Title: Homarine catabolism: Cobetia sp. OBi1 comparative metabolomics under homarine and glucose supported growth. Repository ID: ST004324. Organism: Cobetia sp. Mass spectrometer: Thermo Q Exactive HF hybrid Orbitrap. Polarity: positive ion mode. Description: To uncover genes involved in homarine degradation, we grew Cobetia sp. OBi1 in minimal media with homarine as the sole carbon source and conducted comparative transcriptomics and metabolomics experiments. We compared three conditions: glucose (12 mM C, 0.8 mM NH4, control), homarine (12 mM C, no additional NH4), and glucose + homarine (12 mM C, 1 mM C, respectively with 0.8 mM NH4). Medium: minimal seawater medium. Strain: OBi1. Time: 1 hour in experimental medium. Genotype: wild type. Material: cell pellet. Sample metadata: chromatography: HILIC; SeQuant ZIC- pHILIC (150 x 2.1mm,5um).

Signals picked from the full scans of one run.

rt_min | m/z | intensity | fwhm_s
8.72 | 93.045 | 1.9e4 | 38
8.72 | 132.091 | 1.1e4 | 14
8.72 | 131.084 | 1.0e4 | 12
8.74 | 182.190 | 1.3e4 | 54
8.74 | 128.082 | 8.7e3 | 24
8.77 | 171.186 | 9.6e3 | 33
8.77 | 217.107 | 9.4e3 | 20
8.77 | 210.058 | 8.6e3 | 15
8.77 | 155.118 | 8.5e3 | 21
8.77 | 251.985 | 7.7e3 | 27
8.77 | 304.176 | 7.5e3 | 10
8.81 | 244.191 | 9.5e3 | 37
8.81 | 291.273 | 7.7e3 | 9
8.81 | 181.015 | 7.5e3 | 25
8.81 | 226.053 | 7.4e3 | 6
8.82 | 295.129 | 2.2e4 | 15
8.82 | 152.071 | 9.3e3 | 8
8.82 | 150.112 | 8.8e3 | 7
8.82 | 123.075 | 8.5e3 | 13
8.82 | 318.301 | 7.7e3 | 19
8.84 | 672.278 | 1.7e4 | 12
8.84 | 262.238 | 9.2e3 | 10
8.84 | 150.091 | 8.7e3 | 17
8.84 | 142.159 | 7.8e3 | 6
8.84 | 113.060 | 7.7e3 | 38
8.86 | 122.108 | 8.2e4 | 5
8.86 | 128.047 | 1.3e4 | 25
8.86 | 188.128 | 8.4e3 | 11
8.88 | 208.181 | 8.9e3 | 18
8.88 | 149.117 | 8.0e3 | 19
8.88 | 164.136 | 7.7e3 | 16
8.91 | 82.049 | 1.2e4 | 12
8.91 | 733.997 | 9.4e3 | 13
8.93 | 177.087 | 8.2e3 | 12
8.94 | 770.087 | 1.3e4 | 35
8.94 | 270.118 | 9.5e3 | 8
8.94 | 392.288 | 8.9e3 | 41
8.94 | 185.165 | 8.7e3 | 8
8.96 | 176.092 | 2.9e4 | 18
8.96 | 133.063 | 1.3e4 | 12
8.98 | 536.166 | 9.4e3 | 31
8.98 | 67.042 | 9.3e3 | 18
8.98 | 120.095 | 9.1e3 | 4
9.01 | 493.214 | 2.4e4 | 12
9.01 | 168.069 | 1.4e4 | 22
9.01 | 579.572 | 1.2e4 | 18
9.01 | 406.128 | 1.0e4 | 14
9.03 | 126.055 | 9.8e3 | 28
9.03 | 158.097 | 8.6e3 | 23
9.03 | 119.061 | 7.9e3 | 6
9.04 | 96.056 | 4.7e4 | 17
9.04 | 141.000 | 3.3e4 | 61
9.04 | 84.056 | 2.8e4 | 15
9.04 | 106.065 | 2.2e4 | 13
9.04 | 144.138 | 2.0e4 | 63
9.04 | 117.068 | 1.9e4 | 15
9.04 | 366.051 | 1.5e4 | 13
9.04 | 85.051 | 1.5e4 | 13
9.04 | 194.048 | 1.5e4 | 13
9.04 | 124.112 | 1.4e4 | 17
9.04 | 164.107 | 1.0e4 | 6
9.04 | 175.054 | 1.0e4 | 28
9.04 | 68.050 | 9.8e3 | 23
9.04 | 82.066 | 8.7e3 | 14
9.04 | 104.107 | 7.8e3 | 34
9.06 | 216.085 | 7.0e4 | 34
9.06 | 180.159 | 4.2e4 | 133
9.06 | 120.056 | 3.0e4 | 11
9.06 | 388.117 | 2.5e4 | 24
9.06 | 135.102 | 1.8e4 | 43
9.06 | 117.102 | 1.4e4 | 16
9.06 | 179.064 | 1.3e4 | 35
9.06 | 156.138 | 1.3e4 | 15
9.06 | 762.099 | 1.2e4 | 27
9.06 | 171.186 | 1.0e4 | 9
9.06 | 154.134 | 9.7e3 | 19
9.06 | 184.030 | 8.7e3 | 24
9.06 | 151.087 | 8.6e3 | 12
9.06 | 239.149 | 7.6e3 | 12
9.08 | 476.188 | 8.3e4 | 14
9.08 | 143.154 | 4.8e4 | 98
9.08 | 73.077 | 4.1e4 | 195
9.08 | 76.103 | 3.2e4 | 15
9.08 | 232.120 | 3.1e4 | 44
9.08 | 120.096 | 1.9e4 | 12
9.08 | 134.096 | 1.5e4 | 13
9.08 | 172.153 | 1.4e4 | 37
9.08 | 739.579 | 1.1e4 | 11
9.08 | 220.170 | 1.1e4 | 31
9.08 | 115.050 | 8.4e3 | 7
9.08 | 735.994 | 8.3e3 | 11
9.08 | 166.086 | 7.5e3 | 6
9.09 | 209.043 | 3.9e4 | 15
9.09 | 183.996 | 1.3e4 | 27
9.09 | 181.999 | 1.2e4 | 22
9.09 | 378.133 | 1.2e4 | 10
9.11 | 392.288 | 1.2e4 | 11
9.11 | 70.041 | 1.0e4 | 10
9.12 | 388.073 | 1.4e4 | 12
9.12 | 101.079 | 1.4e4 | 97
9.12 | 207.124 | 1.2e4 | 100
9.12 | 256.166 | 1.1e4 | 7
9.12 | 128.143 | 1.0e4 | 6
9.12 | 173.129 | 9.2e3 | 9
9.14 | 194.118 | 9.3e4 | 192
9.14 | 218.102 | 9.0e4 | 15
9.14 | 91.055 | 4.8e4 | 22
9.14 | 153.054 | 4.0e4 | 12
9.14 | 306.081 | 2.8e4 | 15
9.14 | 345.003 | 1.5e4 | 13
9.14 | 166.058 | 1.3e4 | 9
9.14 | 213.094 | 1.2e4 | 9
9.14 | 231.134 | 1.2e4 | 7
9.14 | 172.097 | 1.1e4 | 4
9.14 | 318.300 | 9.9e3 | 6
9.14 | 95.019 | 7.4e3 | 12
9.16 | 135.030 | 7.0e4 | 14
9.16 | 153.041 | 6.9e4 | 13
9.16 | 123.044 | 4.9e4 | 18
9.16 | 311.549 | 4.5e4 | 19
9.16 | 252.144 | 3.5e4 | 86
9.16 | 110.035 | 3.1e4 | 14
9.16 | 124.040 | 2.3e4 | 18
9.16 | 147.044 | 2.3e4 | 14
9.16 | 187.144 | 1.9e4 | 101
9.16 | 416.557 | 1.8e4 | 15
9.16 | 109.101 | 1.1e4 | 7
9.16 | 422.548 | 1.1e4 | 7
9.16 | 341.009 | 8.6e3 | 26
9.17 | 711.570 | 3.5e4 | 8
9.17 | 743.095 | 1.1e4 | 10
9.19 | 165.055 | 8.4e4 | 18
9.19 | 825.064 | 1.5e4 | 15
9.19 | 710.570 | 1.5e4 | 14
9.19 | 505.049 | 1.1e4 | 9
9.20 | 95.050 | 3.4e4 | 17
9.20 | 290.087 | 2.7e4 | 13
9.20 | 768.090 | 2.5e4 | 32
9.20 | 550.563 | 2.1e4 | 13
9.20 | 198.011 | 2.0e4 | 32
9.20 | 173.092 | 2.0e4 | 11
9.20 | 343.006 | 1.7e4 | 16
9.20 | 196.007 | 1.2e4 | 25
9.22 | 872.077 | 6.1e4 | 13
9.22 | 107.088 | 1.5e4 | 18
9.24 | 874.073 | 7.8e4 | 15
9.24 | 442.060 | 5.3e4 | 19
9.24 | 660.063 | 2.6e4 | 6
9.24 | 112.040 | 2.4e4 | 7
9.25 | 73.077 | 4.8e4 | 8
9.25 | 141.067 | 4.1e4 | 9
9.25 | 645.330 | 3.0e4 | 16
9.25 | 766.094 | 2.7e4 | 39
9.25 | 397.045 | 2.3e4 | 6
9.25 | 394.049 | 2.0e4 | 7
9.27 | 389.056 | 5.1e4 | 13
9.27 | 232.044 | 3.9e4 | 18
9.28 | 312.547 | 8.1e4 | 5
9.28 | 871.078 | 5.9e4 | 13
9.28 | 722.016 | 5.5e4 | 8
9.28 | 554.557 | 4.5e4 | 6
9.28 | 495.064 | 4.2e4 | 4
9.28 | 870.079 | 3.8e4 | 11
9.30 | 821.070 | 5.6e4 | 15
9.31 | 418.553 | 6.0e4 | 6
9.31 | 337.051 | 5.6e4 | 7
9.31 | 503.052 | 3.9e4 | 13
9.33 | 604.064 | 5.9e4 | 5
9.34 | 344.042 | 6.4e4 | 21
9.37 | 445.054 | 8.9e4 | 6
9.37 | 658.067 | 6.4e4 | 7
9.39 | 91.030 | 7.1e4 | 8
9.40 | 716.028 | 9.7e4 | 7
9.40 | 713.567 | 6.8e4 | 12
9.46 | 589.421 | 8.8e4 | 8
9.46 | 90.061 | 8.0e4 | 29
9.48 | 389.056 | 8.9e4 | 8
9.52 | 102.055 | 9.4e4 | 16
9.52 | 718.023 | 9.3e4 | 46
9.52 | 313.546 | 7.3e4 | 12
9.54 | 708.075 | 8.7e4 | 11
9.55 | 716.027 | 8.6e4 | 16
9.57 | 609.057 | 9.7e4 | 10
9.57 | 95.024 | 8.2e4 | 226
9.57 | 84.058 | 7.0e4 | 10
9.57 | 394.048 | 6.4e4 | 10
9.58 | 418.554 | 9.6e4 | 12
9.58 | 365.551 | 9.0e4 | 9
9.58 | 658.065 | 8.0e4 | 9
9.58 | 337.052 | 7.3e4 | 9
9.58 | 312.547 | 7.2e4 | 9
9.58 | 105.091 | 7.2e4 | 13
9.62 | 712.568 | 9.6e4 | 9
9.62 | 389.056 | 6.3e4 | 10
9.62 | 232.044 | 4.8e4 | 11
9.62 | 95.069 | 4.3e4 | 77
9.63 | 366.550 | 8.5e4 | 7
9.63 | 495.064 | 6.8e4 | 7
9.63 | 420.551 | 6.7e4 | 8
9.63 | 660.063 | 6.4e4 | 5
